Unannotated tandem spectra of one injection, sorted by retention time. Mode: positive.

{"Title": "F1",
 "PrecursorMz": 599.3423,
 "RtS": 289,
 "peaks": [[473.2721, 999], [230.1098, 369], [474.2743, 325], [376.2178, 293], [296.1932, 291], [197.1263, 259], [331.1585, 226], [217.1328, 175], [279.1651, 175], [120.0788, 143]]}

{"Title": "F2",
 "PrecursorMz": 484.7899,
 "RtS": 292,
 "peaks": [[397.2404, 999], [298.1730, 894], [199.1053, 396], [296.1946, 362], [197.1264, 330], [70.0660, 229], [280.1634, 208], [398.2444, 199], [369.2483, 197], [169.1323, 191]]}

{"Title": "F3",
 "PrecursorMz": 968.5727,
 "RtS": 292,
 "peaks": [[473.2715, 999], [968.5718, 351], [496.3083, 329], [474.2747, 294], [397.2405, 238], [497.3119, 87], [298.1728, 80], [572.3403, 65], [398.2435, 45], [475.2801, 43]]}

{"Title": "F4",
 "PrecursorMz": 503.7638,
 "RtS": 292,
 "peaks": [[425.2080, 999], [351.6732, 737], [425.7098, 655], [481.7498, 636], [482.2473, 360], [352.1764, 307], [402.2033, 232], [402.7108, 212], [503.7648, 209], [328.6696, 182]]}

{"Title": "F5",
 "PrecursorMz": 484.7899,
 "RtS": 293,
 "peaks": [[397.2396, 999], [298.1724, 833], [199.1044, 423], [197.1263, 411], [296.1940, 355], [280.1656, 299], [70.0661, 290], [120.0793, 289], [171.1095, 229], [299.1734, 228]]}

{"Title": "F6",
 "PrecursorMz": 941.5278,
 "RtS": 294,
 "peaks": [[941.5280, 999], [292.1258, 745], [421.1678, 627], [136.0740, 317], [441.3036, 282], [181.0953, 262], [730.9446, 226], [730.3702, 217], [731.4495, 158], [169.1319, 148]]}

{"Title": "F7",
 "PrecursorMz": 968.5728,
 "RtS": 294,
 "peaks": [[473.2719, 999], [968.5728, 286], [496.3072, 272], [474.2730, 253], [397.2411, 245], [298.1721, 124], [497.3116, 85], [398.2399, 62], [572.3381, 55], [376.2229, 45]]}

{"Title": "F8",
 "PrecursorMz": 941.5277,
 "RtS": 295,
 "peaks": [[941.5285, 999], [292.1258, 956], [421.1677, 679], [136.0739, 486], [181.0952, 332], [441.3030, 291], [731.4448, 207], [730.3695, 204], [730.9463, 204], [169.1317, 181]]}

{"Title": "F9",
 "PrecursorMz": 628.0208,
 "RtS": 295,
 "peaks": [[136.0739, 999], [292.1258, 720], [181.0950, 519], [231.1678, 498], [421.1670, 384], [169.1324, 289], [275.0996, 268], [197.1258, 195], [86.0959, 172], [293.1278, 157]]}

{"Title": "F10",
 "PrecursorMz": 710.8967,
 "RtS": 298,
 "peaks": [[227.1008, 999], [686.4295, 567], [326.1661, 424], [199.1057, 413], [491.2463, 382], [687.4329, 250], [265.1531, 247], [615.3939, 224], [253.1669, 178], [166.0850, 176]]}

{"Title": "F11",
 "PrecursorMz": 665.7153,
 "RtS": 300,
 "peaks": [[622.0228, 999], [136.0753, 209], [231.1689, 141], [623.0278, 127], [249.1575, 114], [86.0970, 111], [405.2078, 101], [169.1306, 98], [534.2520, 81], [197.1237, 67]]}

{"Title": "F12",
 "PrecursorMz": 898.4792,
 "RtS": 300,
 "peaks": [[725.4124, 999], [489.2318, 696], [583.3187, 679], [227.1005, 650], [707.4011, 416], [726.4163, 407], [626.3443, 391], [340.1844, 352], [331.1586, 311], [230.1101, 305]]}

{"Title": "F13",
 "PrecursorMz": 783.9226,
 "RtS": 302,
 "peaks": [[227.0998, 999], [583.3174, 646], [489.2331, 597], [199.1053, 502], [496.3075, 469], [397.2381, 396], [340.1852, 338], [298.1744, 327], [455.2579, 278], [490.2365, 260]]}

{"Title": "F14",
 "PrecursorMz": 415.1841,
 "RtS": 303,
 "peaks": [[222.1106, 999], [138.0900, 443], [331.1621, 357], [182.0783, 248], [184.0935, 227], [223.1118, 185], [166.0857, 140], [250.1039, 112], [313.1512, 110], [285.1596, 108]]}

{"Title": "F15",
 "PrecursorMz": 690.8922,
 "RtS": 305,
 "peaks": [[136.0746, 999], [249.1573, 540], [334.1704, 299], [277.1529, 260], [642.4235, 122], [288.2017, 117], [250.1596, 112], [401.2859, 98], [690.8918, 87], [137.0773, 82]]}

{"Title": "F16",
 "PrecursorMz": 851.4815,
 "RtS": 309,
 "peaks": [[437.1983, 999], [169.1318, 635], [338.1322, 605], [409.2059, 532], [231.1686, 503], [441.3026, 424], [550.2793, 400], [211.1410, 324], [183.1465, 311], [86.0949, 250]]}

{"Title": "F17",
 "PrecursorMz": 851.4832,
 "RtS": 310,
 "peaks": [[437.1989, 999], [409.2054, 657], [338.1319, 629], [169.1317, 599], [231.1677, 571], [441.3028, 429], [550.2817, 348], [211.1420, 291], [183.1483, 261], [438.2036, 188]]}

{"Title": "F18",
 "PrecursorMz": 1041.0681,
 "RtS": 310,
 "peaks": [[229.1521, 999], [342.2375, 210], [340.1582, 202], [230.1555, 147], [453.2428, 145], [875.4586, 134], [869.9523, 102], [870.4611, 100], [566.3209, 100], [613.3310, 84]]}

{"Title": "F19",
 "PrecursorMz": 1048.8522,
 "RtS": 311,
 "peaks": [[169.1309, 999], [441.3027, 826], [136.0739, 743], [231.1671, 733], [310.2095, 730], [730.9440, 674], [197.1264, 634], [731.4463, 620], [213.1576, 600], [292.1252, 462]]}

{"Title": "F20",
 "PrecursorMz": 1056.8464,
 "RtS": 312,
 "peaks": [[730.9474, 999], [169.1318, 983], [197.1269, 951], [231.1685, 875], [310.2084, 800], [731.4500, 781], [441.3042, 738], [136.0735, 619], [921.8287, 556], [213.1564, 505]]}

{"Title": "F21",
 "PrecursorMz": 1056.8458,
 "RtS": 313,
 "peaks": [[310.2093, 999], [197.1266, 994], [730.9447, 981], [169.1314, 908], [231.1679, 894], [441.3032, 872], [136.0741, 825], [731.4473, 817], [921.8293, 675], [921.5030, 610]]}

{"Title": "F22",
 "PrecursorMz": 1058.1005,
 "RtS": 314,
 "peaks": [[730.9460, 999], [169.1313, 954], [197.1263, 906], [310.2101, 876], [731.4470, 854], [231.1677, 837], [441.3041, 808], [136.0740, 790], [921.8319, 635], [921.5016, 599]]}

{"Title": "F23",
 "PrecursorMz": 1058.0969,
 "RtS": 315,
 "peaks": [[310.2095, 999], [197.1266, 945], [169.1319, 917], [730.9456, 818], [441.3030, 804], [136.0740, 789], [231.1676, 777], [731.4467, 750], [921.8305, 633], [292.1271, 553]]}

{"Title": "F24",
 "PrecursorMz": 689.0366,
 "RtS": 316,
 "peaks": [[187.1058, 999], [136.0739, 282], [401.2827, 198], [642.4233, 191], [617.6716, 141], [288.1995, 129], [469.7357, 128], [215.0995, 123], [142.0841, 121], [618.0056, 118]]}

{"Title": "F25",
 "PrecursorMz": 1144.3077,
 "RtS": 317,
 "peaks": [[229.1515, 999], [588.3233, 935], [661.8597, 642], [718.3998, 599], [718.8983, 598], [985.0209, 555], [985.5190, 525], [441.3041, 513], [730.9467, 447], [766.4113, 440]]}

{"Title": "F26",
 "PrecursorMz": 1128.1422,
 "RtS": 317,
 "peaks": [[1128.1456, 999], [261.1562, 609], [374.2402, 502], [794.4002, 473], [441.3025, 334], [233.1632, 208], [795.4059, 192], [665.3572, 161], [421.1685, 154], [292.1260, 152]]}

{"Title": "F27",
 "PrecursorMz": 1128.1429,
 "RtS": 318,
 "peaks": [[1128.1438, 999], [261.1567, 693], [374.2399, 611], [794.4015, 551], [441.3034, 375], [795.4048, 256], [233.1627, 234], [665.3603, 213], [405.2086, 194], [375.2434, 190]]}

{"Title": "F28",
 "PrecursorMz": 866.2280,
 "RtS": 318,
 "peaks": [[231.1680, 999], [604.3101, 955], [143.1169, 827], [483.7392, 787], [519.2585, 749], [734.3871, 610], [604.8112, 590], [677.8434, 513], [734.8855, 466], [292.1249, 447]]}

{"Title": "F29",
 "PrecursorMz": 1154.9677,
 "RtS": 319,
 "peaks": [[604.3092, 999], [677.8430, 894], [730.9435, 856], [734.3853, 807], [1001.5060, 775], [1151.6831, 752], [441.3031, 739], [734.8845, 732], [1001.0038, 700], [731.4468, 645]]}

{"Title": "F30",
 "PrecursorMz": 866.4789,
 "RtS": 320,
 "peaks": [[143.1171, 999], [231.1681, 982], [519.2586, 872], [604.3101, 822], [483.7393, 794], [519.7613, 599], [677.8441, 551], [120.0797, 538], [169.1321, 509], [604.8127, 489]]}

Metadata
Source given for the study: food fermentation metagenome
Mass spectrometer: maXis
Preparation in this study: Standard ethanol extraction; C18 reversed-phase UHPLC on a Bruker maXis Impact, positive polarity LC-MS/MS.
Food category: Cheese_sheep_hard
Material: manchego cheese
Extract: ethanol
Method: C18 RP-UHPLC, positive, maXis Impact
Dataset: GFOP - Food - Plate7 cheese
Tags: Global FoodOmics Food cheese untargeted
